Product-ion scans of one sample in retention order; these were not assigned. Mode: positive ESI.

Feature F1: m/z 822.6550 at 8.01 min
(146.9838, 5);(184.0752, 100);(635.4869, 5);(638.5963, 9);(762.5723, 8)
(763.5843, 6);(764.6088, 10);(765.5848, 5);(809.5687, 5);(819.6124, 5)

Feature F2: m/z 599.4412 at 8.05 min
(319.1967, 100);(320.2019, 10);(337.1584, 4);(337.2064, 94);(338.2114, 32)
(339.2090, 4);(340.3555, 3);(355.2190, 9);(478.3230, 3);(504.3521, 3)
(506.3613, 5)

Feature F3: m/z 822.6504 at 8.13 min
(184.0762, 100);(185.0777, 13);(625.5225, 5);(635.5449, 4);(753.5819, 5)
(759.5010, 4);(762.5901, 5);(764.5966, 5);(807.5576, 4);(808.5811, 11)
(819.6013, 9)

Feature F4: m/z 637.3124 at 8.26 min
(197.0773, 5);(295.1101, 6);(337.0232, 30);(351.1769, 5);(393.0883, 41)
(394.0936, 11);(469.1132, 12);(525.1813, 52);(525.2354, 4);(526.1836, 26)
(527.1859, 4);(581.2411, 100);(582.2451, 40)

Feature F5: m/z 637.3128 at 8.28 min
(142.0750, 3);(145.1051, 4);(147.1210, 6);(319.2007, 4);(337.0280, 16)
(345.2065, 3);(393.0891, 31);(394.0970, 4);(469.1078, 7);(525.1838, 29)
(526.1841, 15);(581.2421, 100);(582.2443, 33);(583.2523, 7)

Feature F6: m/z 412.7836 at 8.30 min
(71.0760, 8);(86.0988, 28);(163.0167, 16);(181.0278, 11);(184.0761, 12)
(262.1197, 7);(319.1976, 80);(320.2012, 33);(321.2138, 13);(337.2076, 100)
(338.2082, 13);(339.2208, 9);(341.2351, 7);(345.2124, 47);(346.2169, 10)
(355.2193, 8);(359.2483, 6);(363.2194, 9)

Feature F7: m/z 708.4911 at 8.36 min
(89.0613, 14);(103.0794, 5);(155.0676, 6);(184.0755, 100);(185.0758, 7)
(337.2096, 8);(350.7226, 5);(506.3615, 7);(524.3676, 5);(708.4805, 11)

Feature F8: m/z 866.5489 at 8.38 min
(146.9843, 7);(184.0767, 36);(603.5302, 8);(604.5426, 11);(605.5504, 10)
(625.5210, 11);(747.4943, 12);(748.5054, 10);(749.5018, 22);(750.5092, 15)
(751.5103, 9);(806.5662, 48);(807.5666, 16);(807.6328, 13);(808.5870, 100)
(809.5812, 56);(810.5875, 16);(866.5383, 12)

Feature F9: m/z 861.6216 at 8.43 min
(133.0880, 12);(146.9861, 11);(184.0748, 100);(185.0779, 11);(478.3223, 6)
(502.3345, 10);(576.2570, 7);(603.5307, 11);(604.5322, 7);(605.5462, 7)
(749.5021, 23);(799.5295, 10);(806.5649, 31);(808.5734, 34);(809.5822, 15)
(857.5888, 11);(858.5924, 13);(859.5850, 14)

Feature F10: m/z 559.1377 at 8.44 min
(216.9204, 2);(223.0647, 5);(227.0400, 3);(237.1066, 2);(301.0755, 2)
(339.2490, 3);(355.0703, 4);(356.0711, 5);(357.0644, 6);(559.1301, 100)

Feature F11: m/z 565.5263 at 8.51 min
(83.0871, 3);(97.1063, 6);(103.0164, 3);(111.1183, 4);(121.1014, 3)
(149.1360, 5);(185.1592, 3);(213.1833, 3);(247.1678, 10);(247.2417, 7)
(265.2566, 12);(339.2518, 100);(340.2561, 22);(341.2633, 9);(345.2119, 3)
(357.2475, 5);(563.4234, 24)

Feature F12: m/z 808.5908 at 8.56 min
(86.0984, 4);(146.9839, 15);(184.0755, 100);(185.0782, 5);(603.5333, 4)
(623.5012, 4);(625.5162, 11);(626.5215, 3);(747.4926, 4);(749.5078, 11)
(750.5109, 6);(806.5617, 7);(808.5814, 18)

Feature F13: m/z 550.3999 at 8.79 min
(101.0689, 6);(137.1009, 7);(165.0944, 100);(166.0974, 11);(307.1588, 6)
(355.0743, 6)

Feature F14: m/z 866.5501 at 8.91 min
(146.9818, 8);(184.0758, 54);(603.5347, 8);(605.5504, 17);(625.5169, 12)
(626.5155, 7);(749.5063, 22);(750.5143, 12);(806.5684, 37);(807.5822, 16)
(808.5801, 100);(809.5834, 57);(810.5281, 11);(810.5788, 21);(810.6395, 11)
(811.5966, 7);(864.5002, 9);(866.5381, 34)

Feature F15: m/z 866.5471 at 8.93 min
(86.1008, 9);(146.9839, 11);(184.0749, 39);(603.5363, 10);(605.5519, 10)
(625.5233, 15);(747.5029, 12);(749.5009, 18);(750.5112, 9);(751.5112, 7)
(806.5737, 15);(807.5812, 14);(808.5826, 100);(809.5867, 35);(810.5900, 29)
(811.6026, 8);(864.5203, 7);(866.5416, 15)

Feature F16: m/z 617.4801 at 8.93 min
(125.9936, 8);(264.2747, 14);(267.1188, 7);(311.9558, 7);(331.9545, 18)
(337.2323, 10);(393.9749, 11);(398.9659, 8);(415.9707, 7);(455.9947, 8)
(475.9914, 11);(477.9873, 22);(540.0041, 100);(558.0140, 22);(615.4594, 77)

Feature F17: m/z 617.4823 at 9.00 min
(186.0758, 6);(264.2696, 7);(269.9352, 7);(289.9441, 6);(331.9537, 6)
(337.2353, 11);(339.2523, 15);(340.2601, 5);(393.9753, 15);(413.9826, 5)
(415.9794, 11);(455.9875, 7);(475.9954, 12);(477.9883, 17);(540.0070, 53)
(558.0198, 12);(615.4537, 13);(617.4768, 100)

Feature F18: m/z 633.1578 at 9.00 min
(159.1378, 2);(210.0880, 2);(223.0647, 4);(224.0639, 2);(237.1122, 2)
(267.0006, 2);(268.0038, 2);(355.0696, 4);(356.0751, 2);(357.0685, 11)
(631.4270, 2);(633.1501, 100)

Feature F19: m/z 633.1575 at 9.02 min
(200.1425, 1);(223.0662, 4);(225.0674, 1);(268.9921, 1);(281.0537, 2)
(283.0589, 1);(285.0129, 2);(301.0621, 1);(342.0224, 1);(343.0209, 1)
(355.0734, 5);(357.0661, 6);(358.0718, 3);(359.0713, 1);(372.0965, 1)
(407.2334, 1);(633.1500, 100)

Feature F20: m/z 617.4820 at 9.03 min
(123.9926, 3);(309.9607, 4);(331.9584, 5);(337.2320, 8);(339.2520, 26)
(343.0177, 3);(356.0707, 3);(357.0730, 5);(393.9709, 3);(455.9874, 7)
(475.9966, 7);(477.9951, 15);(540.0026, 30);(558.0172, 10);(615.4007, 3)
(615.4609, 9);(615.5852, 3);(617.4755, 100)

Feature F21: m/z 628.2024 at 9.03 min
(73.0491, 17);(223.0644, 45);(224.0669, 19);(225.0459, 14);(266.9977, 11)
(281.0548, 15);(282.0537, 7);(285.0122, 19);(297.0824, 11);(299.0651, 41)
(341.0204, 11);(355.0718, 100);(356.0728, 31);(357.0687, 18);(359.0269, 10)
(360.0359, 7);(371.1012, 20);(372.0970, 17)

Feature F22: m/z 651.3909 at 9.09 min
(89.0643, 6);(104.9943, 5);(116.9986, 4);(133.0870, 5);(137.0579, 5)
(184.0708, 9);(350.1420, 5);(452.3496, 4);(615.4993, 5);(651.3853, 100)

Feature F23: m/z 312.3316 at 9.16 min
(83.0893, 6);(86.0603, 4);(88.0784, 9);(95.0837, 4);(102.0946, 17)
(116.1091, 5);(237.1114, 4);(312.3275, 100)

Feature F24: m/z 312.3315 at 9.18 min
(83.0875, 6);(88.0787, 7);(102.0933, 10);(123.0853, 5);(186.1802, 5)
(200.2036, 5);(312.3270, 100)

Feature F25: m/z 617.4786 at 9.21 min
(125.9964, 13);(246.9224, 8);(331.9542, 13);(337.2393, 14);(339.2524, 23)
(352.9023, 8);(373.9707, 8);(391.9759, 7);(393.9743, 10);(455.9908, 11)
(475.9935, 10);(477.9904, 23);(540.0114, 100);(558.0195, 42);(615.3365, 8)
(615.3877, 7);(615.4499, 27);(617.4738, 50)

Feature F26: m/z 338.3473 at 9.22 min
(69.0720, 81);(79.0560, 34);(81.0719, 54);(83.0875, 100);(86.0618, 26)
(93.0716, 54);(95.0872, 70);(97.0667, 45);(97.1033, 67);(100.0779, 48)
(107.0875, 52);(109.1031, 30);(111.0822, 43);(114.0934, 35);(121.1032, 51)
(125.0982, 24);(135.1190, 49);(149.1343, 30)

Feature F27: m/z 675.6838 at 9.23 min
(83.0870, 3);(97.1037, 5);(111.1179, 4);(114.0936, 3);(121.1041, 3)
(125.1353, 3);(135.1193, 4);(149.1345, 4);(184.0753, 60);(303.3063, 12)
(321.3166, 23);(322.3202, 5);(338.3434, 100);(339.3472, 24)

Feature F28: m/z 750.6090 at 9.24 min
(86.0750, 5);(125.0010, 6);(146.9831, 7);(184.0762, 100);(185.0783, 14)
(186.0833, 14);(301.1415, 6);(339.8829, 6);(413.1833, 6);(413.2670, 78)
(414.2702, 19);(570.5156, 7);(571.5259, 9);(605.5500, 6);(638.4503, 7)
(695.5133, 6);(747.6104, 8);(748.5965, 6)

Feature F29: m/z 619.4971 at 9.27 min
(290.9274, 9);(291.9392, 5);(337.2352, 14);(339.2036, 7);(339.2519, 77)
(340.2579, 10);(393.9734, 16);(394.9821, 5);(413.9784, 8);(455.9853, 12)
(457.9868, 8);(475.9968, 10);(477.9863, 25);(540.0060, 94);(541.0107, 13)
(558.0156, 25);(617.4714, 19);(619.4882, 100)

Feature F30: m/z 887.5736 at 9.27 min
(86.1101, 4);(184.0733, 4);(203.1858, 5);(269.2259, 5);(283.0199, 6)
(284.0016, 4);(341.3049, 31);(395.3108, 3);(627.5336, 100);(628.5352, 47)
(629.5480, 24);(630.5609, 11);(832.5814, 9);(834.6013, 4);(885.5374, 6)

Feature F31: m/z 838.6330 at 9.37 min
(146.9834, 8);(184.0755, 100);(185.0794, 8);(577.5208, 6);(651.5330, 5)
(652.5389, 6);(652.6039, 5);(775.5172, 6);(776.5269, 6);(776.5919, 10)
(777.5954, 4);(778.5958, 5);(834.5951, 13);(835.5977, 11);(835.6645, 10)
(836.6106, 10);(838.6368, 4)

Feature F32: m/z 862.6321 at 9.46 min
(184.0764, 35);(264.2712, 71);(265.2733, 15);(282.2831, 11);(283.0221, 14)
(502.4970, 17);(503.5066, 9);(520.5093, 100);(521.5146, 28);(522.5172, 10)
(605.5492, 9);(606.5534, 6);(723.5417, 10);(724.5402, 6);(794.5619, 6)
(808.5875, 14);(844.6070, 16);(845.6176, 11)

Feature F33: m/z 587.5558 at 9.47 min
(279.1213, 5);(309.1362, 5);(585.4436, 5);(585.5023, 8);(587.5511, 100)

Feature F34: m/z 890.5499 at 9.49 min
(184.0711, 11);(283.0217, 25);(341.3044, 25);(627.5361, 98);(628.5308, 76)
(629.5493, 44);(631.5677, 16);(723.5384, 10);(773.5112, 33);(808.5785, 12)
(832.5815, 100);(833.5837, 54);(834.5915, 36);(835.6670, 13);(836.6112, 10)
(886.6185, 26);(887.6154, 30);(890.5400, 18)

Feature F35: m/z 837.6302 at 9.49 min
(86.0984, 5);(146.9837, 17);(184.0756, 100);(650.5220, 9);(651.5284, 13)
(652.5399, 7);(774.5108, 15);(775.5217, 19);(776.5245, 7);(776.5825, 12)
(777.5948, 5);(778.5970, 5);(779.4736, 6);(833.5855, 21);(834.5945, 38)
(835.5958, 17);(835.6615, 11);(837.6254, 6)

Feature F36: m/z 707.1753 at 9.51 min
(89.0638, 2);(125.0027, 4);(167.0610, 3);(184.0749, 35);(185.0806, 8)
(186.0792, 4);(223.0684, 4);(224.0669, 2);(259.1783, 2);(298.0815, 2)
(299.0666, 2);(355.0682, 4);(356.0676, 3);(357.0609, 5);(373.0980, 2)
(374.1166, 2);(591.0484, 2);(707.1680, 100)

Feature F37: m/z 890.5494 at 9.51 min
(283.0188, 15);(341.3084, 38);(342.3124, 9);(627.5350, 100);(628.5368, 58)
(629.5550, 37);(630.5616, 27);(649.5143, 12);(773.5067, 13);(774.5054, 10)
(775.5276, 11);(832.5751, 65);(833.5886, 50);(834.5974, 29);(835.5927, 13)
(835.6566, 20);(886.5980, 12);(887.5658, 11)

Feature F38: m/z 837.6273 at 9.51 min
(86.0980, 5);(146.9835, 16);(184.0757, 100);(185.0793, 8);(629.5547, 5)
(650.5219, 17);(651.5302, 15);(652.6006, 8);(774.5145, 14);(775.5217, 25)
(776.5281, 9);(776.5945, 9);(777.5891, 6);(779.4904, 4);(833.5886, 21)
(834.5935, 33);(835.6016, 22);(835.6677, 13)

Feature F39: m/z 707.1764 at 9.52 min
(89.0622, 3);(184.0753, 25);(185.0777, 5);(186.0825, 3);(223.0656, 5)
(267.0005, 2);(281.0579, 2);(299.0612, 2);(341.0180, 2);(342.0186, 3)
(355.0737, 3);(356.0765, 2);(357.0722, 6);(361.0252, 4);(362.0252, 2)
(374.0981, 2);(430.0859, 2);(707.1682, 100)

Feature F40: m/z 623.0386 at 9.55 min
(269.9373, 9);(292.9181, 6);(329.9529, 5);(331.9562, 14);(352.9467, 5)
(393.9781, 20);(413.9790, 11);(416.9551, 6);(455.9868, 10);(457.9827, 8)
(475.9949, 18);(477.9899, 43);(540.0064, 97);(541.0107, 12);(558.0171, 26)
(559.0271, 7);(620.5007, 5);(623.0313, 100)

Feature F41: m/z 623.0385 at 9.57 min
(125.9927, 4);(274.9369, 4);(331.9581, 6);(353.9605, 8);(393.9717, 17)
(395.9655, 4);(413.9789, 9);(415.9712, 11);(435.9838, 5);(455.9880, 18)
(457.9787, 5);(475.9905, 12);(477.9918, 32);(540.0066, 90);(541.0038, 13)
(558.0143, 20);(559.0124, 5);(623.0304, 100)

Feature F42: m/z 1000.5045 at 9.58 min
(649.4985, 7);(773.5082, 17);(774.5145, 10);(803.4920, 5);(808.5675, 12)
(809.5783, 6);(832.3895, 6);(832.5781, 100);(833.5816, 53);(834.5980, 45)
(835.5988, 26);(835.6512, 12)

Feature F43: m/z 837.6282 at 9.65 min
(86.0976, 5);(146.9838, 16);(184.0751, 100);(185.0802, 5);(650.5191, 16)
(651.5282, 17);(652.5323, 6);(652.5977, 6);(774.5103, 14);(775.5239, 19)
(776.5216, 6);(776.5836, 7);(778.6083, 4);(833.5806, 21);(834.5935, 51)
(835.5989, 21);(835.6606, 11);(837.6177, 9)

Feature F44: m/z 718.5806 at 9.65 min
(167.0725, 3);(184.0758, 100);(185.0793, 5);(191.1354, 4);(252.2748, 5)
(264.2728, 39);(265.2751, 5);(297.1244, 4);(506.4919, 13);(507.5015, 3)
(518.4955, 10);(519.4952, 3);(536.5075, 9);(537.5135, 6);(540.4769, 15)
(581.4524, 4);(664.4697, 8);(698.5529, 6)

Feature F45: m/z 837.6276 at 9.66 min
(86.0982, 5);(146.9831, 14);(184.0755, 100);(185.0789, 3);(650.5165, 11)
(651.5333, 13);(652.5329, 5);(652.5966, 4);(774.5104, 6);(775.5221, 16)
(776.5295, 6);(776.5897, 7);(777.5886, 4);(782.5619, 6);(833.5833, 14)
(834.5973, 28);(835.6008, 13);(837.6223, 4)

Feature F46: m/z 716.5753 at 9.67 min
(86.0981, 7);(103.0787, 7);(123.0453, 8);(158.0930, 9);(184.0745, 100)
(196.0741, 6);(252.2661, 12);(253.2726, 10);(264.2715, 65);(265.2705, 15)
(282.2796, 12);(506.4844, 11);(518.4999, 24);(519.4948, 12);(520.5047, 6)
(536.5081, 23);(537.5025, 11);(698.5575, 7)

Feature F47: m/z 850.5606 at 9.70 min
(104.1053, 5);(146.9834, 5);(184.0763, 100);(184.7981, 6);(185.0801, 13)
(478.3266, 5);(504.3478, 7);(599.3763, 6);(599.5030, 5);(723.5056, 6)
(782.5679, 30);(783.5670, 15);(784.5800, 7);(847.5884, 10);(847.6567, 8)
(848.6227, 7)

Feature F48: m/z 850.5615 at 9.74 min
(115.0750, 4);(146.9864, 10);(184.0750, 100);(185.0784, 8);(191.1296, 6)
(193.1344, 4);(202.1239, 4);(306.0006, 4);(344.2150, 5);(723.4983, 11)
(724.4974, 7);(725.5070, 6);(782.5730, 31);(783.5679, 16);(784.5657, 6)
(787.5166, 6);(790.5839, 5);(848.6559, 11)

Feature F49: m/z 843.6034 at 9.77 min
(86.0991, 5);(146.9858, 11);(184.0749, 100);(185.0856, 5);(209.1432, 4)
(317.3320, 6);(322.0679, 4);(468.2495, 4);(577.5149, 7);(578.3645, 4)
(599.5087, 9);(723.4888, 18);(724.4965, 6);(782.5641, 47);(783.5612, 26)
(784.5635, 8);(785.5479, 4);(840.5260, 8)

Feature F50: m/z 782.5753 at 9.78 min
(146.9837, 13);(184.0753, 100);(185.0799, 4);(577.5208, 5);(599.4995, 9)
(600.5057, 4);(723.4927, 10);(724.4942, 5);(782.5663, 16)

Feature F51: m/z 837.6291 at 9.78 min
(146.9850, 7);(184.0753, 100);(185.0795, 6);(650.5231, 4);(651.5303, 11)
(652.5416, 3);(775.5212, 9);(776.5235, 4);(777.5906, 3);(782.5651, 8)
(833.5817, 6);(834.5984, 19);(835.6019, 14);(837.6169, 8)

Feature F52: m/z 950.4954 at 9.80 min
(146.9850, 14);(184.0747, 9);(628.5457, 5);(723.4934, 11);(724.5052, 13)
(749.5102, 6);(775.5174, 5);(776.5970, 6);(782.5660, 100);(783.5717, 57)
(784.5648, 11);(808.5964, 7);(809.5853, 6);(809.6690, 7);(810.5823, 15)
(832.5776, 12);(833.5789, 18);(834.5877, 18)

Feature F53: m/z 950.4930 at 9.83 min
(184.0790, 13);(215.1333, 6);(649.5095, 7);(723.4907, 26);(724.4985, 12)
(725.5034, 6);(782.5674, 100);(783.5702, 85);(784.5639, 8);(786.5964, 13)
(808.6003, 18);(809.6535, 10);(811.6558, 6);(821.6450, 5);(832.5775, 15)
(833.5897, 8);(834.5906, 11);(835.5998, 6)

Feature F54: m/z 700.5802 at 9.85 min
(184.0750, 72);(252.2674, 9);(264.2704, 100);(265.2741, 20);(282.2840, 11)
(502.5034, 9);(503.4996, 5);(504.5129, 3);(520.5091, 17);(521.5145, 11)
(682.5632, 11);(683.5667, 4)

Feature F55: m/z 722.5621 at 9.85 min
(86.0997, 3);(124.0874, 3);(147.1045, 3);(184.0763, 26);(185.0764, 4)
(233.1198, 2);(539.5160, 2);(540.4734, 4);(579.5273, 2);(664.4641, 5)
(685.4437, 5);(686.4330, 3);(720.6035, 4);(722.5544, 100)

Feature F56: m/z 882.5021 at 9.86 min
(104.1081, 6);(133.0854, 7);(184.0750, 30);(185.0798, 5);(283.0196, 22)
(284.0084, 5);(289.9870, 5);(305.9812, 100);(306.9861, 28);(307.9845, 7)
(341.3047, 6);(524.3504, 5);(577.5185, 6);(627.5361, 10);(737.4626, 5)
(782.5643, 5);(820.5906, 7);(879.6508, 5)

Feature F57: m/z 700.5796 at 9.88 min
(125.0020, 5);(184.0760, 100);(185.0775, 6);(252.2719, 13);(256.2646, 4)
(264.2703, 81);(265.2722, 18);(282.2815, 6);(355.0768, 4);(502.5001, 7)
(503.5021, 5);(504.5121, 3);(520.5040, 16);(521.5185, 5);(682.5551, 8)
(683.5621, 3);(697.4885, 3)

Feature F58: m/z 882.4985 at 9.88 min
(165.0959, 4);(184.0751, 28);(185.0777, 4);(234.1991, 4);(303.9879, 5)
(305.9836, 100);(306.9850, 15);(341.3042, 5);(504.3409, 4);(627.5280, 11)
(634.4128, 5);(811.6110, 6);(823.6575, 6);(825.5385, 4);(878.6888, 4)
(879.6793, 5);(880.4873, 5);(882.4877, 60)

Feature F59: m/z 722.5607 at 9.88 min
(103.0785, 7);(184.0761, 100);(185.0778, 8);(186.0794, 8);(241.1529, 6)
(251.1238, 7);(277.1849, 5);(295.2007, 6);(347.8824, 6);(517.9935, 6)
(540.4684, 18);(541.4773, 7);(603.4385, 6);(664.4655, 19);(665.4672, 8)
(685.4353, 17);(720.5845, 7);(722.5515, 71)

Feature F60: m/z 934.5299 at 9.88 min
(133.0859, 8);(184.0752, 8);(283.0241, 6);(305.9832, 100);(306.9858, 5)
(659.3270, 6);(762.5782, 5);(782.5647, 10);(784.5616, 7);(807.6471, 8)
(808.5618, 7);(931.2095, 8);(931.5389, 11);(932.5110, 23);(934.5178, 34)

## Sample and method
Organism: Homo sapiens
Acquired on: maXis
Clinical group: inflammatory bowel disease
Material: blood serum
Title: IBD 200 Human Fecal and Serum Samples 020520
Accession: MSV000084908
